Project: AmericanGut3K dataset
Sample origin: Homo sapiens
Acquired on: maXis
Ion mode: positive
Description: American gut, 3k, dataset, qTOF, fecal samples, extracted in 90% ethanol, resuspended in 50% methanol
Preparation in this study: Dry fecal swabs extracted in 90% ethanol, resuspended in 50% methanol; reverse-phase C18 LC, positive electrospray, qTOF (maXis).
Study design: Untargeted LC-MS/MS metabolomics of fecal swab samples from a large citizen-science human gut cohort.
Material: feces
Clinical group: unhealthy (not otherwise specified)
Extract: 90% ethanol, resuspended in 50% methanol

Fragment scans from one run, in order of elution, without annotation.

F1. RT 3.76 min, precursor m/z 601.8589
601.8592 100
89.0582 78
593.3483 64
133.0858 52
591.3694 39
599.8903 35
593.8572 35
599.3829 34
221.1394 32
177.1113 31
590.8674 26
166.0926 24
144.0767 23
594.3540 22
210.1100 17
599.2340 17
276.1540 16
284.1461 14
600.3148 14
594.8442 13
254.1401 12
331.1707 12

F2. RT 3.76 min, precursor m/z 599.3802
133.0866 100
599.3849 52
89.0571 47
591.3798 40
590.8634 38
177.1134 38
593.3428 31
166.0895 20
188.1059 18
221.1368 18
232.1279 16
597.2947 14
594.3349 12
189.0416 12
175.0941 12
131.0671 11
265.1664 11
196.0877 11
298.1669 10
314.1229 9
511.2174 9
289.1705 9

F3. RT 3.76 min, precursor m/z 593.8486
133.0847 100
89.0595 76
177.1110 40
232.1313 25
210.1156 24
188.1045 21
276.1545 19
144.0750 19
221.1369 17
134.0890 14
131.0697 14
166.0904 13
582.8554 11
155.1025 11
353.2225 10
199.1254 9
591.3653 9
117.0924 8
265.1681 8
254.1411 7
309.1835 7
590.8100 7

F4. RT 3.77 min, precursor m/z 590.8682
133.0840 100
89.0596 56
177.1124 38
589.3177 31
221.1375 27
166.0927 26
243.1499 22
582.3687 18
254.1429 17
232.1294 16
590.8765 16
102.0658 12
144.0750 11
199.1248 11
210.1182 10
560.7754 9
239.1456 9
320.1845 9
164.1153 8
265.1775 8
188.1028 8
257.9655 8

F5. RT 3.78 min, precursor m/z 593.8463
133.0849 100
89.0597 59
232.1329 29
221.1410 28
177.1138 25
166.0882 21
591.3987 21
175.0938 19
199.1201 18
210.1155 18
134.0864 17
265.1639 14
144.0744 14
593.8530 14
552.2291 12
243.1539 12
254.1375 11
583.3585 11
151.0705 11
194.1456 10
310.2005 10
295.6769 9

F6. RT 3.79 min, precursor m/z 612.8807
133.0860 100
611.3228 88
177.1126 83
89.0584 76
221.1377 45
188.1025 40
166.0884 31
210.1158 20
144.0743 18
609.8599 17
239.1507 14
276.1556 14
175.0951 13
463.2523 13
232.1298 13
155.1009 12
113.0597 11
397.2376 10
592.3328 10
265.1665 10
243.1231 9
554.9180 9

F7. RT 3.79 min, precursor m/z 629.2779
626.3526 100
626.8571 55
629.2819 54
627.3519 14
133.0844 4
626.7542 3
625.7262 3
193.0493 3
627.2958 3
146.0946 3
402.9487 3
156.0771 3
339.1476 3
596.3253 3
625.2806 3
627.1956 3
424.4586 2
275.1697 2
380.8013 2
525.2388 2
123.0759 2
586.7800 2

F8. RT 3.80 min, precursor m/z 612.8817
133.0847 100
89.0581 94
177.1106 87
221.1365 51
611.3248 48
166.0907 31
155.0979 30
232.1278 26
210.1186 23
276.1529 23
199.1255 22
254.1440 22
146.0985 20
80.0533 18
144.0754 15
188.1027 14
230.1601 13
393.2083 13
350.1940 12
353.2140 12
426.2661 12
320.6833 12

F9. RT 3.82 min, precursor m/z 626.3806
623.0308 100
624.0334 27
89.0586 24
133.0855 23
177.1120 22
221.1400 15
623.8661 8
199.1272 8
622.0256 7
624.3645 7
285.9527 6
287.1750 5
393.9724 5
478.9891 4
287.9484 4
624.8741 4
541.0132 4
615.3757 4
331.9534 4
615.8561 4
413.9742 4
352.9470 3

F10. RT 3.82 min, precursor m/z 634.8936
633.3409 100
133.0859 74
177.1127 68
89.0583 67
254.1452 50
166.0858 33
634.8890 30
221.1377 28
265.1660 23
188.1034 23
295.6938 22
230.1535 22
144.0752 22
210.1134 18
298.1712 18
633.2941 17
631.3360 17
261.1417 15
516.3330 15
397.2419 13
298.6740 13
590.9735 13

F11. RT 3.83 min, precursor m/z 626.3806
623.0311 100
624.0314 28
89.0586 25
221.1370 20
177.1115 19
133.0858 16
199.1249 9
541.0064 8
331.9535 7
622.0305 7
243.1497 5
289.9429 4
265.1679 4
290.9228 4
102.0655 4
80.0528 4
155.0961 4
542.0173 3
478.9918 3
615.3606 3
623.8605 3
246.9270 3

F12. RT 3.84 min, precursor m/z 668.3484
193.0506 100
668.3541 53
237.0735 32
89.0580 31
659.3842 27
665.9167 27
659.8905 25
133.0837 25
177.1114 17
651.3173 17
232.1345 13
660.3861 12
482.2939 11
653.3533 11
124.0804 10
188.1030 10
325.1182 10
665.3948 9
657.3936 9
263.0880 9
238.0833 8
652.3227 8

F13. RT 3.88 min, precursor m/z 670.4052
133.0854 100
177.1120 40
89.0589 34
667.9049 33
243.1539 25
265.1667 23
221.1398 22
155.0962 20
668.3947 19
131.0688 15
222.1418 14
668.9037 12
146.0929 11
210.1134 11
397.2414 11
199.1195 10
554.2355 10
285.0577 9
141.0056 8
142.0860 7
166.0886 7
232.1732 7

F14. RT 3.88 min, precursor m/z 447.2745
89.0583 100
133.0843 80
177.1119 72
124.0801 54
146.0913 48
445.2284 33
207.0896 28
430.3354 28
102.0658 24
80.0540 24
134.0879 22
175.0952 21
188.1048 19
90.0608 19
168.1073 17
87.0413 16
199.1265 15
166.0862 14
221.1427 14
211.1416 13
155.0991 13
309.1855 11

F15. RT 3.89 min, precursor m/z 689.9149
89.0602 100
133.0831 48
687.4360 33
221.1370 32
134.0898 30
124.0813 29
177.1141 29
265.1584 27
681.9139 25
687.2786 19
681.3953 18
327.2077 15
560.5272 14
602.3763 14
343.2590 13
131.0683 13
678.9307 13
177.0808 12
381.1292 11
87.0487 11
199.1255 11
299.0824 11

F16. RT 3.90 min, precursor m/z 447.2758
445.2351 100
133.0858 96
89.0590 85
207.0914 64
177.1094 52
124.0815 29
155.0966 23
134.0897 22
87.0397 21
102.0671 20
168.1094 18
164.1057 17
111.0756 13
232.1345 12
417.2354 12
211.1394 12
371.2239 11
402.2357 11
205.0759 11
186.0668 10
428.1471 10
159.1216 10

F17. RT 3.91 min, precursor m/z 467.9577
133.0856 100
89.0584 82
221.1390 54
177.1121 37
210.1147 29
155.0992 28
144.0756 18
146.0934 18
87.0424 16
80.0563 16
191.0918 15
102.0691 15
199.1274 13
393.2078 13
179.1331 13
166.0876 11
465.3049 10
215.1313 10
252.1658 10
327.1986 9
161.1135 9
237.8857 9

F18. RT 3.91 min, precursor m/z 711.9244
711.9241 100
709.9463 43
709.4467 39
133.0825 36
89.0596 30
700.9321 19
276.1579 12
426.9752 10
193.0512 10
166.0919 10
362.7361 10
298.1697 9
265.1624 9
709.3841 9
600.5863 8
703.9100 8
170.0952 8
239.1145 8
384.7605 8
487.2371 8
560.1673 8
353.1944 7

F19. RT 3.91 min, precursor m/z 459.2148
207.0909 100
89.0580 53
133.0862 42
208.0966 28
155.1008 27
102.0659 27
177.1127 27
431.2088 26
80.0532 25
225.0980 19
191.0721 18
146.0932 14
190.0624 13
205.0754 13
124.0803 11
103.0409 11
221.1521 10
180.0728 8
168.1074 7
257.8123 7
283.1768 7
188.1041 7

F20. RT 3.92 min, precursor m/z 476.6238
133.0852 100
89.0585 91
177.1113 66
102.0672 44
155.0990 32
124.0793 21
221.1382 15
146.0951 14
80.0534 13
199.1255 10
164.1091 8
210.1152 6
175.0995 5
232.1243 5
111.0711 5
144.0746 5
166.0891 5
134.0878 5
265.1605 5
168.1118 5
353.2096 5
309.1856 5

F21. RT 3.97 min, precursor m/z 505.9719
133.0851 100
89.0587 75
177.1111 37
155.1003 36
102.0670 33
124.0789 31
199.1257 27
146.0920 18
221.1361 13
80.0558 12
168.1075 12
232.1273 10
90.0616 8
188.1060 6
481.2656 6
166.0912 6
133.0534 6
239.1500 6
503.2741 5
175.0995 5
144.0772 5
87.0396 5

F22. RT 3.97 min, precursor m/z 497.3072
133.0869 100
177.1123 86
89.0583 79
124.0829 44
102.0686 33
221.1393 28
199.1217 27
210.1178 25
416.3499 25
166.0935 20
215.1248 20
155.0994 19
134.0891 17
109.0641 16
117.0907 14
494.4188 14
225.0936 13
243.1571 12
418.9183 12
482.2441 12
229.0748 11
188.0999 11

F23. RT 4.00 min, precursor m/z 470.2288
345.1449 100
470.2276 21
346.1469 20
227.1183 7
166.0501 6
347.1491 6
317.1522 5
266.1239 4
155.0656 3
241.1357 3
145.0967 3
299.1400 3
162.1180 3
166.0918 3
226.0544 3
313.1190 3
376.1282 3
433.2979 3
468.2278 3
312.1288 3
308.0425 2
197.1087 2

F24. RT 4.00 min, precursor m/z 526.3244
133.0853 100
89.0583 82
177.1121 58
199.1241 51
166.0914 41
144.0760 41
221.1374 36
155.0978 21
124.0840 20
243.1580 20
80.0542 19
232.1315 19
523.3851 19
102.0661 18
210.1188 18
149.0868 18
146.0923 16
164.1037 16
265.1672 15
87.0465 15
168.1071 15
276.1538 14

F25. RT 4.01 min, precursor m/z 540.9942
89.0586 100
133.0842 54
177.1105 47
221.1395 37
155.0998 34
188.1059 29
124.0784 27
168.1092 24
235.7909 21
166.0912 21
144.0774 20
199.1235 18
210.1150 18
221.1127 14
287.1734 13
80.0511 12
276.1524 12
397.2398 11
379.2004 10
241.1415 10
259.1562 10
190.1189 10

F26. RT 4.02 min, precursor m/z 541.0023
133.0857 100
89.0587 64
177.1112 41
155.0964 39
124.0790 28
210.1159 27
80.0546 23
221.1405 18
90.0638 18
215.1296 15
188.1033 14
327.2043 14
157.0847 13
144.0815 12
538.2682 11
265.1809 10
190.1129 10
533.6483 10
81.0682 9
207.1241 9
323.8376 9
175.0988 9

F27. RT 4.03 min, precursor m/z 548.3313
133.0858 100
89.0600 82
177.1118 78
221.1365 37
199.1243 30
188.1021 30
102.0668 24
166.0886 20
80.0560 18
168.1013 17
155.0964 17
131.0711 16
232.1282 16
178.1174 15
210.1171 14
265.1667 13
254.1475 13
134.0909 11
186.1208 11
323.8499 11
144.0753 10
525.2849 9

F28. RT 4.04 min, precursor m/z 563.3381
133.0845 100
89.0584 86
177.1087 50
124.0786 36
80.0542 20
221.1381 20
210.1210 20
131.0698 20
232.1304 18
144.0757 17
155.0960 16
219.1221 15
243.1522 15
146.0940 14
199.1251 13
166.0897 13
265.1646 13
276.1556 13
113.0586 11
254.1432 11
111.1109 10
270.8400 10

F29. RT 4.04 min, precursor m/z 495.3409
495.3422 100
441.3150 23
477.3422 18
459.3266 14
319.2381 13
199.1231 12
443.3176 12
213.1703 12
442.3037 10
425.2843 9
367.1393 9
459.0544 9
493.7413 8
446.5277 8
181.0973 8
183.1149 8
262.9362 7
338.2571 7
445.1965 7
105.0675 7
442.1438 7
395.2992 7

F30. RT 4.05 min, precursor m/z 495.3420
495.3410 100
441.3116 33
105.0658 17
442.3150 16
337.2549 12
414.3424 12
493.2299 11
183.1156 10
479.2819 10
260.1104 10
299.1441 10
477.3030 9
381.3221 9
282.1896 9
221.0396 9
418.3152 9
200.1497 8
319.2350 8
480.5099 8
443.3208 8
210.0596 8
210.8965 8
